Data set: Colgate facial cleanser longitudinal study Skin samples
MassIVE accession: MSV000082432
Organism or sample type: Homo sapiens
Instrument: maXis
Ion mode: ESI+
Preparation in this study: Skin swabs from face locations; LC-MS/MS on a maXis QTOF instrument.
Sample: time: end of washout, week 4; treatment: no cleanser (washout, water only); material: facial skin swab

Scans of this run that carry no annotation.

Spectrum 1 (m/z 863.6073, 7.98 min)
mzs = { 863.6069, 861.5793, 349.2698, 861.5283, 860.6006, 439.3277, 745.4794, 117.0926, 161.1312, 521.3850, 325.2194, 157.1185, 374.1284, 124.1196, 431.3185, 860.6590, 181.1525, 441.1884, 467.3673, 238.1108, 333.2639, 381.1909 };
intensities = { 1000, 91, 56, 55, 49, 43, 42, 37, 36, 34, 33, 32, 32, 32, 30, 30, 29, 29, 29, 29, 29, 28 };

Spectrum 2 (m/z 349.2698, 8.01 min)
mzs = { 347.2456, 143.1001, 265.2049, 249.1753, 254.2106, 171.1005, 132.0393, 309.2724 };
intensities = { 1000, 910, 776, 701, 671, 657, 478, 298 };

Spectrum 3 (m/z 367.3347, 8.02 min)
mzs = { 367.3371, 365.1353, 133.0978, 227.1769, 267.1760, 365.3073, 184.0740, 147.1144, 233.2201, 300.2811, 289.1722, 309.1364, 241.1969, 253.2212, 325.2975, 117.0863, 365.2213, 161.1396, 238.1048, 195.1696, 219.2047, 310.3084 };
intensities = { 1000, 310, 285, 218, 186, 147, 146, 134, 132, 123, 121, 119, 115, 115, 115, 111, 111, 102, 102, 100, 98, 90 };

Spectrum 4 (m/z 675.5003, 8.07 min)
mzs = { 675.5038, 673.4487, 663.1874, 97.1053, 309.1781, 364.2697, 230.2171, 305.2301, 619.4017, 655.4679, 403.2881, 289.2915, 439.2903, 505.3347, 207.0964, 337.2212, 232.1206, 251.1269, 672.5434, 177.1068, 181.1234, 452.3477 };
intensities = { 1000, 101, 19, 19, 19, 16, 14, 13, 13, 12, 12, 12, 12, 12, 12, 12, 11, 11, 11, 11, 11, 11 };

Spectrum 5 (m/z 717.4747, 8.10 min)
mzs = { 717.4742, 659.4698, 660.4802, 451.2187, 433.2057, 407.1918, 714.4869, 661.4841, 452.2118, 393.2056, 434.2030, 103.0373, 447.3154, 202.1916, 89.0564, 417.2817, 453.2196, 301.1455, 408.1970, 99.0423, 331.2260, 317.1700 };
intensities = { 1000, 73, 33, 22, 17, 12, 10, 9, 8, 8, 8, 8, 8, 8, 7, 7, 7, 7, 7, 7, 7, 7 };

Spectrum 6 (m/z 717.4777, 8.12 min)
mzs = { 717.4761, 407.1881, 79.0546, 715.4963, 244.2150, 155.1079, 403.2389, 183.0983, 177.1108, 702.4175, 116.1114, 289.1657, 459.3444, 184.2077, 293.1387, 433.2119, 176.1327, 619.4492, 279.1078, 105.0883, 630.3708, 191.1259 };
intensities = { 1000, 84, 72, 66, 60, 51, 51, 46, 44, 44, 42, 42, 42, 41, 40, 40, 38, 38, 37, 36, 35, 35 };

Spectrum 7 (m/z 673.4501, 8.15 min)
mzs = { 671.4761, 133.0861, 655.4886, 183.1043, 479.3682, 150.0614, 139.0422, 243.1037, 326.1253, 417.2037, 373.2351, 564.3711, 89.0571, 670.2397, 671.4191, 227.1631, 283.0524, 161.0905, 325.2979, 376.2281, 265.1142, 564.3354 };
intensities = { 1000, 540, 436, 396, 386, 376, 367, 347, 347, 337, 332, 332, 327, 327, 327, 322, 322, 307, 302, 302, 292, 292 };

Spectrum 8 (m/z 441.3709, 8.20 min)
mzs = { 441.3775, 439.3288, 124.1192, 158.0505, 235.2150, 403.3096, 239.0588, 439.3608, 197.0718, 439.2677, 425.3173, 256.2071, 185.1332, 439.2247, 139.1450, 233.1845, 287.2314, 369.2013, 230.1610, 381.3189, 107.0905, 109.0676 };
intensities = { 1000, 174, 158, 139, 134, 112, 105, 105, 104, 104, 102, 100, 97, 97, 95, 95, 93, 93, 91, 91, 90, 90 };

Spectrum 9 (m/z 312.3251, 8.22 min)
mzs = { 270.2831, 172.1254, 214.9995, 154.0939, 249.1648, 204.0049, 242.2493, 217.8779, 181.0789 };
intensities = { 1000, 484, 412, 366, 314, 242, 242, 118, 92 };

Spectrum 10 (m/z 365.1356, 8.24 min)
mzs = { 365.1407, 121.0616, 219.1210, 162.0241, 211.1083, 249.1466, 237.1091, 317.1752, 341.9456, 267.2663, 277.1367, 363.2135, 363.2438, 238.1827, 363.2817 };
intensities = { 1000, 93, 85, 81, 80, 77, 69, 63, 62, 59, 53, 49, 48, 47, 25 };

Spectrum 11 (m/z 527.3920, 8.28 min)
mzs = { 527.3886, 209.1189, 525.3705, 270.1654, 524.8777, 525.4208, 451.3716, 80.0583, 205.1459, 525.2832, 233.1904, 409.3360, 123.0392, 274.1572, 243.1115, 265.9255, 524.3322, 132.0974, 479.3652, 191.1353, 507.2743, 510.2927 };
intensities = { 1000, 63, 42, 39, 33, 33, 31, 29, 29, 28, 26, 25, 24, 24, 22, 22, 22, 21, 21, 21, 20, 20 };

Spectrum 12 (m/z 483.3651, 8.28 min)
mzs = { 483.3623, 481.3623, 143.0719, 481.2787, 353.1855, 234.1954, 337.1026, 212.1441, 207.1338, 233.1741, 297.1664, 254.2627, 179.9876, 465.3782, 267.2612, 443.8074, 237.1053, 273.2576, 439.1791, 481.2408, 307.0948, 309.2738 };
intensities = { 1000, 237, 56, 34, 32, 31, 29, 28, 27, 27, 26, 25, 25, 25, 23, 23, 22, 22, 22, 22, 18, 18 };

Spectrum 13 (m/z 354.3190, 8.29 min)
mzs = { 354.3214, 332.3067, 331.3044, 179.0693, 313.2935, 219.0993, 295.2763, 298.2961, 111.1218, 111.0612, 117.0714, 337.3582, 285.0053, 89.0399, 229.0437, 276.2412, 317.1961, 268.8407, 252.2776, 327.2930, 338.3297, 333.2988 };
intensities = { 1000, 424, 308, 277, 229, 223, 213, 210, 207, 204, 204, 204, 180, 159, 159, 156, 156, 152, 131, 125, 119, 116 };

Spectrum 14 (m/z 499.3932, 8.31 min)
mzs = { 499.3954, 497.3557, 209.1181, 97.0269, 219.1035, 141.0937, 236.1328, 178.0880, 226.2135, 173.1516, 235.1241, 293.2123, 324.2175, 385.1547, 273.1148, 173.1319, 257.1065, 101.0941, 236.9782, 252.0890, 309.2736, 496.3726 };
intensities = { 1000, 135, 57, 47, 47, 45, 43, 42, 40, 40, 40, 40, 40, 40, 38, 35, 34, 32, 32, 32, 31, 31 };

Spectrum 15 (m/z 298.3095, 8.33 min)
mzs = { 298.3060, 257.2487, 239.2385, 118.0925, 229.2145, 256.2581, 100.1144, 240.0591, 240.1637, 227.0911, 258.2512, 97.0972, 280.2396 };
intensities = { 1000, 642, 235, 112, 109, 104, 81, 75, 74, 72, 71, 61, 61 };

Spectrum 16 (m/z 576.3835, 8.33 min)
mzs = { 576.3834, 133.0853, 574.4022, 321.1681, 573.4128, 183.2182, 234.1817, 253.0972, 573.3514, 141.1624, 265.0561, 122.0987, 274.1529, 377.2064, 243.1840, 358.2560, 99.1167, 178.1142, 333.1885, 570.3034, 110.0592, 227.1220 };
intensities = { 1000, 229, 200, 173, 145, 121, 119, 115, 112, 109, 109, 108, 107, 104, 99, 97, 96, 96, 96, 96, 95, 92 };

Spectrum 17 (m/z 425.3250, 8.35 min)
mzs = { 425.3225, 97.1013, 229.1932, 423.1988, 189.1616, 245.2301, 217.1951, 408.3472, 423.3402, 163.1484, 423.3693, 352.1948, 219.1857, 423.3067, 219.2055, 170.1595, 165.1247, 127.0793, 202.1688, 223.1013, 277.2456, 325.2861 };
intensities = { 1000, 27, 26, 24, 19, 19, 18, 18, 18, 17, 17, 17, 14, 14, 14, 14, 13, 13, 12, 12, 12, 12 };

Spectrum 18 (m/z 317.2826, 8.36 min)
mzs = { 299.2751, 317.2790, 235.2083, 229.1915, 135.1132, 300.2697, 148.1187, 233.2251, 191.1821, 159.1290, 217.1883, 117.0701, 145.0988, 176.1911, 221.1919, 315.2417, 242.2206, 149.0542, 273.2461, 175.1423, 234.1819, 256.1204 };
intensities = { 1000, 562, 306, 292, 289, 271, 268, 239, 195, 192, 192, 189, 189, 189, 189, 175, 157, 155, 152, 149, 149, 146 };

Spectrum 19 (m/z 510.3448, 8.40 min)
mzs = { 510.3505, 254.2435, 508.4524, 373.2077, 85.0455, 481.2678, 123.1169, 209.1302, 231.1996, 109.0622, 115.0782, 255.2283, 357.1919, 85.0994, 508.5391, 265.2159, 191.1059, 468.7863, 467.3593, 116.1216, 210.1214, 198.1255 };
intensities = { 1000, 759, 448, 341, 304, 304, 289, 281, 281, 278, 278, 278, 278, 267, 267, 259, 256, 256, 244, 241, 241, 237 };

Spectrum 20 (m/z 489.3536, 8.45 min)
mzs = { 233.1128, 489.3518, 235.1305, 234.1187, 487.3654, 346.1927, 215.1366, 212.0976, 251.1334, 473.2415, 98.0743, 223.0951, 486.1864, 397.0860, 487.3251, 236.1458, 272.2461, 275.2163, 316.2243, 325.0789, 295.2640, 375.2589 };
intensities = { 1000, 963, 609, 573, 193, 190, 169, 161, 156, 156, 151, 146, 146, 143, 141, 135, 133, 104, 104, 104, 102, 102 };

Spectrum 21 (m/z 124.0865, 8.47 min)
mzs = { 124.0863, 123.9650, 123.0901, 124.0621 };
intensities = { 1000, 125, 36, 17 };

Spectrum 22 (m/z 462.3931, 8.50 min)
mzs = { 444.3791, 205.1169, 445.3726, 119.0881, 327.3040, 166.0848, 177.0857, 217.1836, 98.9847, 164.0699, 164.0561, 97.1025, 93.0686, 166.1024, 211.1076, 416.3803, 179.1188, 101.0561, 443.3424, 179.1317, 417.3885, 138.0812 };
intensities = { 1000, 639, 593, 454, 449, 423, 392, 392, 366, 361, 351, 345, 335, 330, 330, 325, 315, 294, 289, 273, 268, 263 };

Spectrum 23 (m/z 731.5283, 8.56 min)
mzs = { 731.5239, 729.5253, 175.1333, 531.3486, 117.0898, 349.2481, 279.1763, 729.0302, 141.1640, 403.2464, 728.5887, 312.2905, 710.6071, 313.2858, 159.1143, 711.4902, 229.1389, 369.0887, 115.1049, 240.0574, 189.1492, 478.3441 };
intensities = { 1000, 65, 54, 50, 45, 39, 34, 34, 31, 31, 30, 30, 30, 29, 28, 28, 25, 25, 24, 24, 22, 22 };

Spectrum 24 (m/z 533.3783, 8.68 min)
mzs = { 533.3822, 296.2596, 105.0003, 117.0913, 531.3888, 531.4357, 254.2444, 517.4766, 285.1192, 393.3092, 255.1276, 324.9917, 277.1795, 221.1559, 121.1033, 173.0077, 111.0421, 263.2309, 258.2354, 339.1016, 335.1662, 531.8616 };
intensities = { 1000, 557, 547, 525, 502, 502, 461, 448, 344, 321, 312, 312, 308, 290, 285, 271, 267, 262, 258, 258, 249, 249 };

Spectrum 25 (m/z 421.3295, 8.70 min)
mzs = { 421.3290, 127.1471, 333.2276, 311.1324, 97.0989, 254.1078, 303.1453, 243.2081, 85.1024, 261.1386, 361.2718, 187.1654, 191.1532, 419.3399, 180.0784, 362.2748, 361.1951, 401.3333, 247.2402, 220.1337, 353.8391, 309.1992 };
intensities = { 1000, 147, 113, 106, 98, 98, 98, 94, 89, 86, 84, 82, 81, 81, 79, 79, 77, 68, 67, 62, 53, 38 };

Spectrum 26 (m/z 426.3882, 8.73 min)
mzs = { 226.2168, 244.2281, 227.2188, 245.2289, 95.0507, 228.2085, 183.1777, 188.1641 };
intensities = { 1000, 331, 238, 65, 25, 24, 21, 20 };

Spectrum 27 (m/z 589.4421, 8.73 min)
mzs = { 589.4421, 587.4261, 587.5168, 175.1351, 224.1572, 253.2883, 97.0615, 397.3717, 181.0870, 257.1539, 367.2626, 184.1209, 263.1600, 369.1820, 532.3776, 179.0660, 266.1436, 310.3214, 319.2781, 279.2366, 87.0374, 475.2817 };
intensities = { 1000, 99, 71, 65, 60, 58, 57, 54, 52, 52, 52, 49, 43, 43, 41, 41, 41, 40, 40, 39, 38, 38 };

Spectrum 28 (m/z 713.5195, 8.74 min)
mzs = { 713.5212, 711.4816, 711.1858, 133.0905, 87.0438, 215.1660, 711.5815, 181.0866, 294.1740, 429.2368, 329.3100, 117.0903, 192.1078, 263.1274, 421.2221, 710.1855, 233.1762, 283.1293, 259.2045, 175.1353, 235.1330, 339.1815 };
intensities = { 1000, 545, 409, 393, 322, 270, 253, 250, 240, 240, 237, 234, 230, 218, 214, 211, 208, 205, 201, 195, 195, 195 };

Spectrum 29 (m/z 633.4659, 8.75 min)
mzs = { 633.4665, 631.4463, 630.4984, 631.4800, 195.1005, 145.1030, 173.0915, 177.1172, 345.2436, 209.1126, 100.1188, 291.2142, 97.0755, 405.2514, 207.1360, 259.1153, 306.2522, 169.0877, 283.2452, 248.2025, 277.0991, 525.4431 };
intensities = { 1000, 55, 48, 46, 41, 41, 41, 36, 34, 34, 33, 32, 31, 30, 28, 27, 27, 26, 26, 25, 25, 25 };

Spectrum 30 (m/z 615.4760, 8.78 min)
mzs = { 615.4795, 613.4697, 287.2111, 611.9214, 334.1841, 84.9125, 227.1630, 81.0305, 193.1249, 229.1840, 295.1900, 118.0819, 612.4703, 250.1399, 486.3478, 188.1260, 263.1655, 599.5330, 101.0992, 367.2772, 167.1275, 253.1053 };
intensities = { 1000, 514, 150, 147, 129, 127, 121, 108, 100, 100, 99, 97, 97, 94, 93, 91, 91, 91, 90, 90, 87, 85 };

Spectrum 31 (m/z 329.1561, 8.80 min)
mzs = { 329.1587, 307.2136, 97.0652, 190.0859, 255.1182, 95.0854, 209.1274, 311.2139, 98.9804, 236.1789, 327.1417, 327.1768, 327.2531, 124.0819, 270.1033, 311.2733, 269.1644, 193.0851, 189.0902 };
intensities = { 1000, 376, 370, 225, 206, 177, 158, 158, 151, 141, 135, 129, 129, 119, 116, 96, 90, 42, 39 };

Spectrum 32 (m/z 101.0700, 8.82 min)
mzs = { 101.0720, 100.0755 };
intensities = { 1000, 329 };

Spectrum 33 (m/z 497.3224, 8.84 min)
mzs = { 497.3195, 98.9804, 495.4091, 83.0618, 99.0828, 267.1804, 141.0890, 215.0886, 489.7940, 268.1674, 85.0987, 242.2596, 480.3406, 495.4979, 283.1474, 495.3464, 379.2518, 481.4056, 495.2100, 211.1266, 349.1539, 415.8237 };
intensities = { 1000, 97, 77, 66, 63, 63, 61, 56, 56, 46, 45, 45, 45, 45, 43, 43, 42, 42, 42, 41, 41, 40 };

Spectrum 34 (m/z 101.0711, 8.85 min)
mzs = { 101.0722, 100.1148, 100.0828 };
intensities = { 1000, 197, 93 };

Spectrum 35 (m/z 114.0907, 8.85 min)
mzs = { 114.0898, 95.0216 };
intensities = { 1000, 106 };

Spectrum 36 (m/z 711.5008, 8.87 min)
mzs = { 711.4998, 133.0969, 395.2513, 337.0968, 425.2987, 302.1849, 709.5085, 257.2538, 87.0420, 369.1902, 175.1404, 101.0923, 409.2269, 115.0719, 577.4087, 93.0689, 297.1655, 321.2145, 387.3433, 708.1734, 523.3943, 708.8435 };
intensities = { 1000, 35, 34, 33, 32, 32, 32, 31, 30, 30, 29, 28, 27, 26, 24, 23, 23, 23, 23, 23, 23, 22 };

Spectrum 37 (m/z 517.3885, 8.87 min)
mzs = { 233.1123, 235.1293, 515.3541, 261.1396, 196.1364, 199.1468, 123.0758, 166.1205, 205.1606, 307.1253, 171.1058, 191.0740, 331.1628, 459.1645, 179.1740, 297.0844, 173.0785, 101.0596, 283.2574, 296.9171, 353.1473, 234.1506 };
intensities = { 1000, 412, 330, 136, 115, 115, 102, 98, 98, 94, 85, 85, 85, 78, 75, 74, 72, 71, 71, 64, 64, 61 };

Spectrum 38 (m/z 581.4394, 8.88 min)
mzs = { 581.4405, 205.1124, 295.1531, 176.1037, 117.0876, 395.2540, 207.1344, 294.2856, 405.3068, 579.3195, 168.1115, 560.4952, 202.1648, 252.2705, 519.4042, 233.1805, 289.1940, 133.0824, 315.1848, 211.1343, 204.0684, 323.1720 };
intensities = { 1000, 133, 121, 120, 108, 92, 87, 83, 79, 79, 78, 78, 76, 76, 76, 74, 74, 69, 69, 68, 66, 66 };

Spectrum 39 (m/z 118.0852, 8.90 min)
mzs = { 118.0880, 117.1082, 118.0654, 118.1236 };
intensities = { 1000, 222, 213, 136 };

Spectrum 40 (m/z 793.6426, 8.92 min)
mzs = { 145.1212, 175.1311, 289.2338, 117.0910, 291.2163, 146.1243, 233.1759, 791.5815, 217.1777, 290.2400, 433.3475, 189.1105, 285.1306, 176.1285, 434.2962, 109.1045, 165.0946, 481.3394, 213.1557, 201.1663, 85.1016, 151.1135 };
intensities = { 1000, 254, 224, 195, 175, 118, 109, 103, 72, 72, 63, 60, 60, 59, 59, 52, 51, 51, 50, 49, 48, 48 };

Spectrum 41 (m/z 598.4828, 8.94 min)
mzs = { 598.4840, 173.1542, 117.0907, 115.1100, 175.1328, 233.1735, 334.2788, 174.1573, 281.2513, 323.2516, 580.4516, 487.3210, 317.1867, 319.1892, 595.4536, 176.1313, 348.2886, 101.0963, 309.1287, 579.4855, 328.3016, 231.1991 };
intensities = { 1000, 792, 766, 513, 313, 297, 222, 220, 218, 216, 210, 206, 202, 192, 188, 178, 166, 154, 152, 152, 145, 143 };

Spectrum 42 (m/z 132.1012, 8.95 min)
mzs = { 121.9639, 124.1255 };
intensities = { 1000, 127 };

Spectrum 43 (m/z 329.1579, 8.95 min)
mzs = { 249.1673, 161.1015, 309.2330, 327.2560, 148.1030, 181.0788, 191.1427, 307.2139, 311.2180, 239.0830, 115.0745, 308.2086, 327.2918, 109.1009, 271.1066, 157.0955 };
intensities = { 1000, 592, 542, 484, 442, 409, 367, 342, 342, 333, 325, 325, 317, 308, 258, 108 };

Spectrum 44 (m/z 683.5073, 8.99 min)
mzs = { 683.5081, 681.5662, 117.0902, 681.5088, 175.1338, 643.0402, 239.1354, 337.1973, 267.2251, 522.4385, 235.1628, 143.1064, 277.0848, 273.1822, 401.2287, 361.1781, 367.1814, 365.1405, 195.1377, 396.8422, 399.1345, 495.3981 };
intensities = { 1000, 279, 207, 139, 101, 101, 82, 82, 81, 81, 79, 77, 76, 75, 74, 72, 72, 69, 68, 67, 67, 67 };

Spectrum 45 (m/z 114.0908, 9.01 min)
mzs = { 114.0900, 113.0690, 113.7167 };
intensities = { 1000, 268, 48 };

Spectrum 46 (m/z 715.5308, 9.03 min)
mzs = { 715.5294, 117.0942, 713.5126, 203.1279, 403.2455, 256.2330, 712.5837, 255.2289, 214.1509, 295.2290, 319.2023, 547.4098, 189.1670, 310.2210, 159.1093, 489.3499, 533.4175, 118.0881, 147.1008, 291.1183, 171.1328, 174.1062 };
intensities = { 1000, 46, 37, 29, 26, 22, 22, 20, 19, 19, 19, 19, 18, 18, 17, 17, 17, 17, 17, 16, 15, 15 };

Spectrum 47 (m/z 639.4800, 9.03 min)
mzs = { 639.4816, 411.3736, 637.4972, 173.1313, 637.4692, 139.0753, 167.1038, 311.2110, 221.1464, 231.1984, 257.1492, 636.4990, 162.0126, 173.0934, 113.0590, 197.1164, 309.2702, 352.2118, 473.2080, 255.1542, 255.2723, 460.1659 };
intensities = { 1000, 128, 112, 76, 76, 70, 68, 66, 65, 58, 58, 53, 51, 49, 47, 47, 47, 47, 45, 44, 44, 44 };

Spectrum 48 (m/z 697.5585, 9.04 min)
mzs = { 697.5564, 695.4723, 83.0872, 209.1170, 255.2310, 387.2256, 359.2485, 695.5561, 695.3936, 135.0818, 129.1008, 256.2370, 383.2074, 355.1739, 353.1959, 111.0820, 234.1584, 145.1090, 189.1614, 269.2589, 242.2880, 244.1372 };
intensities = { 1000, 85, 62, 59, 54, 52, 51, 51, 49, 47, 45, 45, 44, 43, 42, 40, 40, 39, 39, 39, 39, 38 };

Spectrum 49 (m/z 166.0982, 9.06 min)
mzs = { 149.0715, 124.0814, 123.9840, 124.8926 };
intensities = { 1000, 852, 541, 180 };

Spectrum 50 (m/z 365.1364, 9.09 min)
mzs = { 365.1391, 165.0590, 347.2203, 179.1096, 305.2505, 199.1513, 146.1162, 193.1206, 245.0942, 363.1734, 243.0994, 363.3183, 243.1732, 363.2581, 284.2956, 223.0923, 307.1486, 213.7879, 363.3770 };
intensities = { 1000, 237, 227, 221, 196, 187, 174, 174, 171, 171, 140, 140, 137, 137, 134, 122, 109, 97, 53 };

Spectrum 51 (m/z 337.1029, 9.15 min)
mzs = { 337.1042, 222.0957, 321.3093, 335.1833, 318.1943, 198.9717, 303.1993, 191.1704 };
intensities = { 1000, 112, 110, 82, 71, 53, 53, 52 };

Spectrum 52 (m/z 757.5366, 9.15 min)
mzs = { 757.5388, 175.1246, 299.0623, 355.0760, 755.5479, 95.0450, 234.1853, 429.0981, 327.1828, 504.1094, 754.5417, 255.2354, 503.1046, 711.9479, 754.4781, 491.3942, 371.1098, 431.2736, 180.1174, 754.5909, 309.2961, 755.4169 };
intensities = { 1000, 108, 101, 96, 79, 69, 65, 64, 63, 63, 63, 58, 56, 56, 56, 54, 52, 52, 51, 51, 48, 48 };

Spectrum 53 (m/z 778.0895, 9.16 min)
mzs = { 693.9905, 371.1013, 778.0836, 299.0586, 355.0754, 774.5706, 356.0656, 445.1136, 224.0648, 301.0530, 372.0983, 285.0093, 775.5787, 429.0819, 223.0603, 519.1291, 736.0213, 446.1322, 360.0296, 300.0623, 430.0796, 341.0242 };
intensities = { 1000, 727, 599, 502, 439, 373, 292, 255, 227, 225, 223, 212, 211, 206, 202, 198, 198, 185, 184, 183, 177, 169 };

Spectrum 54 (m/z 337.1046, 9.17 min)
mzs = { 337.1032, 335.1880, 277.1341, 236.2092, 141.0869, 335.2729, 263.1529, 335.2414, 165.0406, 221.1110, 227.1374, 207.1320, 335.1344, 291.1942, 181.0835, 317.2063, 159.1245 };
intensities = { 1000, 251, 213, 177, 175, 153, 144, 132, 122, 110, 105, 96, 91, 84, 81, 81, 74 };

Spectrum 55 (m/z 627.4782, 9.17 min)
mzs = { 627.4797, 175.1340, 407.3002, 188.1310, 304.2810, 155.1139, 297.1461, 585.5526, 625.4797, 170.1139, 297.2389, 349.2549, 329.1568, 171.1183, 173.1553, 244.2203, 141.0819, 385.1859, 427.2833, 347.1863, 567.3885, 117.0882 };
intensities = { 1000, 133, 85, 82, 82, 80, 77, 76, 73, 71, 68, 68, 67, 66, 66, 65, 62, 61, 61, 59, 59, 57 };

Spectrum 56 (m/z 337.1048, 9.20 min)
mzs = { 337.1007, 111.0807, 279.2555, 123.0838, 275.1605, 297.1082, 171.1605, 303.3083, 321.3213, 317.1726, 125.1022, 227.9914, 125.0697 };
intensities = { 1000, 119, 88, 84, 82, 82, 78, 78, 67, 66, 64, 61, 27 };

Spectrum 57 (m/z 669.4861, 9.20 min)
mzs = { 669.4881, 667.4619, 667.5267, 313.3089, 270.2453, 201.1594, 249.1220, 257.2401, 231.1614, 666.5397, 391.2307, 441.2625, 445.3083, 483.3448, 197.2317, 201.1021, 359.0097, 431.0835, 309.1893, 271.1533, 395.3771, 100.1261 };
intensities = { 1000, 50, 48, 47, 41, 40, 39, 39, 38, 38, 35, 35, 34, 33, 30, 30, 30, 30, 29, 28, 28, 28 };

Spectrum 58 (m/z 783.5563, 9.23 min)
mzs = { 783.5669, 100.1128, 229.2138, 203.1286, 233.1784, 235.1437, 161.1202, 173.1145, 157.1172, 261.1703, 438.2861, 97.0997, 443.2790, 213.1490, 781.5896, 177.1663, 617.4397, 320.2003, 393.2065, 101.0573, 118.0895, 780.5358 };
intensities = { 1000, 218, 199, 180, 171, 163, 161, 161, 156, 156, 154, 145, 142, 140, 137, 133, 133, 128, 128, 126, 123, 123 };

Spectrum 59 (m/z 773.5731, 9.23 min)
mzs = { 773.5720, 117.0904, 736.0276, 203.1242, 693.9937, 113.0608, 103.0766, 771.5622, 257.2392, 234.1741, 171.1170, 175.1280, 448.2980, 87.0415, 328.2361, 331.2110, 142.9367, 315.1744, 233.1814, 341.8582, 176.1290, 359.0258 };
intensities = { 1000, 167, 164, 151, 151, 136, 132, 104, 95, 89, 82, 76, 72, 69, 68, 68, 67, 67, 66, 66, 65, 62 };

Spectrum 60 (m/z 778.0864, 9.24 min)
mzs = { 693.9868, 736.0393, 778.0811, 694.9941, 309.2809, 561.9762, 449.9609, 295.2552, 419.9844, 737.5056, 541.9641, 775.5897, 117.0890, 175.1338, 357.9430, 317.9439, 312.2526, 233.1769, 329.1487, 166.9259, 297.9351, 205.1381 };
intensities = { 1000, 422, 362, 107, 103, 91, 76, 73, 65, 65, 60, 59, 53, 53, 51, 49, 47, 45, 45, 44, 43, 41 };
